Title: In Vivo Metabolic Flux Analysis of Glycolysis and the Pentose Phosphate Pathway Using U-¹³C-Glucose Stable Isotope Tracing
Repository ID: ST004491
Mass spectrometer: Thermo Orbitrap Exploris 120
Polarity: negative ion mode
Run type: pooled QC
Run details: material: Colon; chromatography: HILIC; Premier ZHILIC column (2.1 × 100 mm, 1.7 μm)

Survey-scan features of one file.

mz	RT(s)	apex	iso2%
330.9950	81	7.2e4	28
391.0158	81	4.8e4	24
375.0551	81	4.3e4	-
175.0112	81	4.1e4	-
250.9720	81	1.9e5	-
332.0736	81	4.9e4	-
206.9823	81	3.3e4	-
365.9430	81	2.7e4	-
299.0250	82	2.7e5	-
251.9699	82	1.7e5	-
315.0000	82	1.2e5	-
157.0133	82	8.2e4	-
252.9674	82	8.1e4	-
381.0278	82	6.4e4	-
359.0462	82	5.9e4	14
305.0548	82	4.4e4	-
247.1123	82	4.2e4	-
285.1710	82	3.6e4	-
225.0077	82	3.4e4	-
251.0789	82	1.4e5	-
172.0981	82	1.0e5	-
154.0512	82	7.2e4	-
397.0026	82	5.2e4	-
349.2023	82	5.0e4	-
239.0165	82	4.7e4	-
201.1135	82	4.5e4	-
331.0786	82	3.5e4	-
311.1687	82	3.3e4	-
214.0360	82	3.3e4	-
196.9945	83	2.9e5	-
254.9486	83	2.2e5	-
232.9250	83	1.4e5	-
204.0338	83	1.1e5	-
178.9839	83	1.1e5	-
314.9157	83	9.1e4	29
155.9471	83	7.3e4	-
292.8918	83	6.1e4	-
256.9610	83	5.4e4	-
270.9264	83	5.2e4	-
336.9934	83	5.1e4	-
156.9444	83	4.9e4	-
221.0309	83	4.8e4	-
173.9577	83	4.6e4	-
256.9458	83	4.2e4	-
338.9519	83	4.1e4	-
166.9839	83	3.0e4	-
330.8926	83	2.8e4	-
197.9937	83	2.8e4	-
236.9923	83	2.7e5	-
209.0458	83	1.2e5	-
278.9848	83	7.9e4	25
181.9953	83	7.7e4	-
288.8989	83	6.5e4	-
238.9896	83	4.8e4	-
159.1028	83	4.7e4	-
255.9487	83	4.4e4	-
380.0051	83	4.2e4	-
289.8969	83	4.0e4	-
229.9300	83	3.9e4	-
381.0010	83	3.5e4	-
271.0760	83	3.5e4	-
290.8946	83	3.1e4	-
394.9816	83	2.9e4	-
283.0287	84	9.1e4	-
220.0651	84	5.3e4	-
194.9819	84	5.0e4	22
208.0616	84	4.9e4	-
271.9406	84	4.4e4	-
299.0065	84	3.4e4	-
347.0655	84	3.0e4	-
296.1001	85	4.7e4	-
211.9195	85	3.4e4	-
195.9534	85	3.0e4	-
194.9060	85	1.8e5	-
245.0779	85	1.7e5	-
281.0547	85	4.5e4	-
195.9060	85	2.9e4	-
172.8303	85	2.8e4	-
170.8333	86	5.0e4	-
168.8363	86	3.5e4	-
304.9790	86	2.8e4	-
359.0148	86	1.1e5	-
213.0619	86	5.9e4	11
167.9795	86	2.6e4	-
208.1191	87	9.1e4	-
379.0040	87	1.1e5	-
176.9811	87	5.6e4	44
296.0082	87	3.1e4	-
192.9594	87	2.9e4	-
158.0823	88	6.2e4	-
378.2415	88	3.3e4	-
381.2287	88	3.0e4	-
300.1817	88	4.1e4	-
295.0786	90	1.4e5	11
153.0670	90	1.2e5	-
208.9858	90	1.1e5	-
226.0125	90	1.0e5	41
190.0357	90	8.0e4	-
272.9439	90	7.6e4	-
270.9460	90	6.6e4	-
191.0198	90	5.5e4	-
235.0701	90	5.5e4	-
238.0446	90	5.3e4	-
190.0293	90	4.9e4	-
210.9830	90	4.2e4	-
311.0562	90	4.2e4	-
288.9503	90	3.9e4	-
281.9379	90	3.9e4	-
174.0125	90	3.9e4	-
329.0292	90	3.6e4	-
283.9349	90	3.0e4	-
330.0264	90	2.9e4	-
298.0532	91	4.0e4	-
255.0188	91	3.6e4	-
336.9731	91	1.8e5	-
335.9751	91	1.4e5	-
301.0276	91	5.7e4	-
346.0115	91	3.9e4	-
195.8551	91	3.9e4	-
308.9569	91	3.6e4	-
190.8591	91	2.9e4	-
249.8918	92	2.0e5	-
202.0788	92	1.9e5	-
161.9136	92	1.8e5	-
216.8803	92	1.3e5	-
240.9021	92	8.7e4	-
240.9248	92	8.0e4	-
219.8752	92	6.5e4	-
364.9637	92	4.7e4	-
162.9137	92	3.4e4	-
201.8994	92	3.3e4	-
242.9205	92	3.3e4	-
229.9195	92	3.0e4	-
217.8328	92	2.9e4	-
182.9095	92	2.9e4	-
231.9436	92	2.9e4	-
170.8875	92	2.9e4	-
220.8729	92	2.7e4	-
199.9018	92	2.9e5	-
217.8782	92	1.9e5	-
173.8824	92	1.5e5	-
203.0869	92	1.4e5	-
200.9087	92	1.2e5	-
218.8764	92	7.8e4	-
232.9650	92	7.6e4	-
348.9861	92	7.3e4	28
201.0708	92	6.2e4	-
224.8710	92	5.9e4	-
195.9062	92	5.5e4	-
266.9152	92	5.1e4	-
306.9754	92	5.0e4	54
241.9228	92	4.4e4	-
222.8742	92	4.3e4	-
267.9129	92	4.1e4	-
309.9502	92	3.7e4	100
162.9400	92	3.4e4	-
222.9919	92	3.3e4	-
261.8276	92	3.1e4	-
367.9384	92	2.6e4	-
222.9521	93	1.7e5	-
182.9302	93	4.6e4	-
236.0048	93	2.9e5	-
204.0000	93	2.0e5	-
219.9775	93	1.3e5	-
361.9891	93	4.1e4	-
257.9742	93	3.7e4	-
205.9977	93	2.9e4	-
190.0544	94	5.9e4	-
272.9344	94	4.9e4	-
167.9794	94	3.4e4	-
254.9998	94	9.0e4	16
200.9499	94	4.3e4	-
211.0098	94	3.3e4	-
272.9439	95	8.3e4	-
190.0357	95	8.2e4	-
288.9503	95	4.8e4	-
210.9829	95	4.5e4	-
178.0510	95	3.4e4	-
270.9460	95	7.9e4	-
188.0929	95	3.9e4	-
199.0099	96	1.3e5	11
198.9341	96	4.8e4	-
288.9294	96	3.6e4	-
168.9991	96	3.5e4	-
216.9447	96	3.1e4	-
270.9946	96	2.8e4	-
275.0085	96	2.8e4	-
217.0204	96	2.8e4	-
392.1198	97	4.3e4	-
177.0227	97	2.8e4	-
256.0285	97	9.8e4	-
191.9839	97	6.1e4	-
215.1402	97	4.3e4	-
218.9583	97	3.3e4	-
208.9858	98	1.2e5	-
176.9811	98	4.4e4	-
211.9194	98	3.1e4	-
236.9711	98	1.8e5	-
236.9922	98	1.5e5	-
254.9485	98	1.1e5	-
